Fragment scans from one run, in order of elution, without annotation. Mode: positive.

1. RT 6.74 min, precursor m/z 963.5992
Weak [0-15%]:
155.0025 216.0539 310.2968 343.2952 421.2514 465.2954 484.3071
Strong [15-100%]:
341.2906 342.2945 464.2927 482.3035 483.3062

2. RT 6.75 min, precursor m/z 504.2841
Weak [0-15%]:
120.9601 136.9249 164.0011 176.9840 192.9452 194.9938 195.9959 234.8940 290.9221 308.9281 342.2926 343.2950 346.9414 364.9552 366.9477 381.2791 382.2885 404.1732 459.1960 463.2477 478.2113 495.2146 504.2807
Strong [15-100%]:
341.2892 443.2328 461.2433 462.2471 477.2064

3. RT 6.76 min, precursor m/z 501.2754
Weak [0-15%]:
118.9187 120.9610 136.9256 154.9330 176.9817 194.9943 228.9663 252.9061 342.2927 346.9440 364.9575 370.9235 381.2788 415.1644 462.2453 478.2067 479.2124 495.2139 496.2271
Strong [15-100%]:
192.9505 210.9580 290.9212 308.9316 341.2903 443.2346 459.1956 461.2424 477.2043

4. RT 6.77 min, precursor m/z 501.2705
Weak [0-15%]:
120.9607 121.0583 136.9249 176.9841 184.0636 192.9439 210.9551 228.9692 247.1878 252.9021 267.2519 290.9182 326.9316 341.3401 361.2581 364.9539 381.2791 397.1539 443.2330 459.1923 478.2021
Strong [15-100%]:
194.9919 308.9295 341.2860 461.2402 462.2440 477.2025 495.2114

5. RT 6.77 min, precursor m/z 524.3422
Weak [0-15%]:
124.9928 155.0016 166.0529 185.0661 258.0950 342.2897 354.2805 506.3343
Strong [15-100%]:
104.1013 184.0634 341.2867 524.3427

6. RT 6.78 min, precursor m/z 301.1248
Weak [0-15%]:
74.0095 107.0835 112.9844 133.0927 150.0351 159.1112 172.9420 180.9471 190.9517 198.9614 199.0021 212.8630 230.9964 240.0185 240.0932 254.9774 282.2959 298.3283
Strong [15-100%]:
118.9141 136.9229 154.9333 162.9391 174.9363 184.0644 192.9455 210.9573 228.9634 246.9765

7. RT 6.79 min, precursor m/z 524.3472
Weak [0-15%]:
124.9938 166.0545 185.0672 258.0974 341.2875 506.3360
Strong [15-100%]:
104.1020 184.0650 524.3453

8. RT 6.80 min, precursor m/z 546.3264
Weak [0-15%]:
105.1049 121.0603 165.0814 184.0628 192.9453 212.0441 240.0333 247.1935 291.2168 342.2915 443.2335 487.3192 489.2572 506.3341 507.3382 529.3467 543.3219 543.8192
Strong [15-100%]:
104.1016 146.9748 341.2882 487.2556 488.2592 546.3300

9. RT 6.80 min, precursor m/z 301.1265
Weak [0-15%]:
97.1011 109.0927 117.9522 144.9880 158.0315 163.0077 186.0774 224.0925 230.8646 240.0127 299.3299 301.1281
Strong [15-100%]:
104.1015 112.9847 118.9148 124.9931 135.9168 136.9247 154.9340 162.9389 167.0361 180.9489 184.0641 192.9489 210.9575 226.0067 228.9711 240.0857

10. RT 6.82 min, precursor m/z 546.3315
Weak [0-15%]:
105.1062 121.0605 133.0791 184.0649 247.1954 291.2208 296.0437 342.2919 403.2170 443.2305 489.2670 506.3373 507.3397
Strong [15-100%]:
104.1028 146.9758 341.2912 487.2603 488.2623 546.3315

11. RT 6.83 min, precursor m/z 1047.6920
Weak [0-15%]:
104.1025 185.0671 506.3380 507.3417 526.3555 1047.6925
Strong [15-100%]:
184.0662 524.3499 525.3523

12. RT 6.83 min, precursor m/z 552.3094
Weak [0-15%]:
98.9800 104.1050 106.0460 109.0961 135.1101 177.1567 184.0657 186.0093 260.0438 275.2603 282.0003 293.2712 294.2738 334.2973 341.2920 349.2956 369.3126 380.2993 381.2996 447.2709 465.2292 506.3388 524.3492 525.3530
Strong [15-100%]:
155.0029 173.0142 367.3058 368.3080

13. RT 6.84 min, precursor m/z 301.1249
Strong [15-100%]:
104.0990 111.0042 112.9837 118.9145 130.9935 136.9247 139.0252 145.0901 150.0374 154.9334 162.9357 163.0044 167.0300 172.9440 180.9458 184.0644 184.9447 185.9110 192.9485 195.9461 200.0801 209.0836 216.9715 228.9667 282.1553 285.2287 291.1541 301.1252

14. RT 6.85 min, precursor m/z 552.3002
Weak [0-15%]:
95.0808 97.0594 98.9767 106.0443 109.0948 111.1098 121.0921 123.1090 135.1068 142.0503 149.1269 156.0045 184.0611 260.0363 275.2577 293.2664 294.2709 334.2909 349.2840 369.3033 381.2990 382.2989 447.2578
Strong [15-100%]:
155.0015 173.0110 367.2999 368.3033 380.2946

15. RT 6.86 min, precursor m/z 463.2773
Weak [0-15%]:
111.0362 124.9935 127.0302 156.0669 157.0657 186.0753 197.0383 199.0859 210.9675 215.0770 227.1664 292.2831 312.3100 337.1447 338.1538 366.2371 377.1762 378.1803 379.1392 380.9977 390.2675 392.7340 393.2345 433.1659 444.3085 461.6735
Strong [15-100%]:
294.2981 463.2777

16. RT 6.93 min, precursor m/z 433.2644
Weak [0-15%]:
103.0413 109.0423 114.0023 122.1067 124.0850 136.0701 139.0097 169.0514 170.0298 174.0212 181.0510 184.0691 201.9422 202.0891 207.0501 208.1012 217.1378 224.9906 244.9465 245.2297 247.2353 258.7654 268.0497 310.2855 325.1280 336.7897
Strong [15-100%]:
112.9967 169.0225

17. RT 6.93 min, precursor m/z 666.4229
Weak [0-15%]:
124.9987 144.0703 169.0799 184.1254 185.0734 186.0699 203.0992 206.0788 212.0163 243.1517 245.9493 319.2161 320.8340 353.8613 504.3367 571.8209 622.0177 664.4606 666.4216
Strong [15-100%]:
184.0703

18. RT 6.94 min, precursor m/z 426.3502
Weak [0-15%]:
90.9013 111.1111 135.1141 144.1033 149.1331 159.1122 169.0217 174.0265 179.9700 191.1309 195.1725 233.9084 236.0718 238.9453 247.2334 265.2500 269.1711 280.0998 283.1859 283.2859 293.0066 311.2347 322.7810 368.2892 411.2886
Strong [15-100%]:
184.0683 309.2754 426.3500

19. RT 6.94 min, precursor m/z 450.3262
Weak [0-15%]:
50.0799 91.0492 93.0678 94.9896 97.0976 107.0823 109.0979 121.0988 123.1118 135.1150 137.1274 146.1199 149.1290 153.1248 153.1539 155.1405 159.9105 170.0257 187.0326 247.2392 265.2477 316.1374 341.2859
Strong [15-100%]:
112.9977 169.0228 339.2839 340.2873

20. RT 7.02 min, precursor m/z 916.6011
Weak [0-15%]:
142.0265 155.0097 184.0741 198.0523 295.3174 312.3249 313.3302 369.3027 392.2928 423.2852 448.3179 449.3207 468.3311 469.3287
Strong [15-100%]:
294.3133 466.3287 467.3326

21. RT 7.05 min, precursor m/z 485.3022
Weak [0-15%]:
118.9192 120.9637 154.9384 169.0229 172.9476 195.0023 210.9686 228.9786 234.9048 252.9177 290.9370 295.3188 308.9432 346.9623 364.9706 365.2975 427.2550 443.2200 448.2488 462.2361 480.2366
Strong [15-100%]:
136.9306 176.9916 192.9570 294.3158 445.2669 461.2325 479.2480

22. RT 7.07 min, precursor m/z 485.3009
Weak [0-15%]:
184.0689 210.9652 231.2140 242.9601 247.2390 290.9362 295.0765 312.3319 341.3064 365.3011 394.2142 430.2332 444.2251 466.3232 479.2439
Strong [15-100%]:
133.0639 136.9312 154.9431 176.9933 192.9592 216.8972 252.9191 294.3166 427.2674 443.2207 445.2693 446.2731 461.2341

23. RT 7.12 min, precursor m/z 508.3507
Weak [0-15%]:
98.9795 105.1077 106.0709 112.9963 131.1703 133.0631 166.0547 173.8881 224.0967 228.8378 242.9421 265.0667 291.2559 311.9793 367.3682 370.2821 394.1841 485.1973 502.3075
Strong [15-100%]:
104.1023 124.9945 181.0187 182.0196 184.0655 240.0897 367.3047 369.2819 508.3503

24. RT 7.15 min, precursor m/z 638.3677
Weak [0-15%]:
124.9936 139.1078 150.0110 163.0074 185.0678 186.0715 206.9026 211.0807 227.1011 259.0536 279.0130 280.1297 294.3031 297.2225 321.1939 322.1662 339.2008 340.1346 341.2867 357.2135 449.4739 477.3392 497.3613 513.1060 590.3428 590.4636 636.3950
Strong [15-100%]:
184.0636

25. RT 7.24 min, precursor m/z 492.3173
Weak [0-15%]:
95.0801 98.9785 109.0936 155.0026 173.0092 184.0607 236.2241 317.1897 323.3238 339.3253 418.2856 447.1871 474.3085 475.3135 482.2143 492.3154
Strong [15-100%]:
320.3132 321.3159 338.3233

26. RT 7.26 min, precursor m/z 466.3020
Weak [0-15%]:
109.1007 112.9920 126.1010 146.0606 162.0859 169.0137 201.0399 214.9005 229.8796 232.0395 234.0513 245.0645 245.9148 292.2901 309.1050 313.3109 379.1404 392.2750 401.1532 407.0188 449.2955 466.3052
Strong [15-100%]:
294.2993 295.3037 312.3109 409.1513 410.1594 463.2799

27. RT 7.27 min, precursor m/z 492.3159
Weak [0-15%]:
79.0549 92.9902 98.9808 133.0714 145.0081 147.9576 155.0010 184.0612 198.0436 208.2070 238.2750 302.1385 322.3199 325.8924 337.1838 339.3260 340.3236 352.1676 355.1796 418.2797 419.2972 446.8704 473.1721 474.3018 492.3137
Strong [15-100%]:
320.3131 321.3156 338.3223

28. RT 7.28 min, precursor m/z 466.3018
Weak [0-15%]:
104.0989 121.0911 130.9907 150.0466 152.8941 153.9750 185.0737 213.0070 293.1983 331.0439 339.2531 353.0988 355.1824 359.2434 365.0346 366.9397 375.2556 390.8204 393.0674 403.8475 409.2501 449.3007 463.0315
Strong [15-100%]:
184.0637 294.2964 295.3020 312.3091 392.2733

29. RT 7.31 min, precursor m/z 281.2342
Weak [0-15%]:
99.0778 108.9538 125.0929 136.9258 137.0508 137.0857 139.1343 143.0370 146.9816 154.9353 157.8786 163.1391 165.1586 174.8933 176.9915 183.8637 192.8988 193.9008 213.8749 213.9301 215.9146 220.8612 233.8981
Strong [15-100%]:
95.0788 121.0214 149.0158 150.0197 156.8822

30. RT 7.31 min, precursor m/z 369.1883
Weak [0-15%]:
62.0687 82.9031 92.0525 101.0531 103.0486 105.0646 107.0824 108.0819 109.0971 120.0834 130.0698 133.0589 135.0745 137.1276 156.9732 157.0928 159.1089 169.0949 170.9953 176.1093 205.1148 209.0967 257.2249 280.9721 327.2128 328.2148 335.9190
Strong [15-100%]:
119.0797

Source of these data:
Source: Homo sapiens
Acquired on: maXis
Run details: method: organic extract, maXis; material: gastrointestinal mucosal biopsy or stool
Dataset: Human dataset
Tags: Human, Gastrointestinal tract
Repository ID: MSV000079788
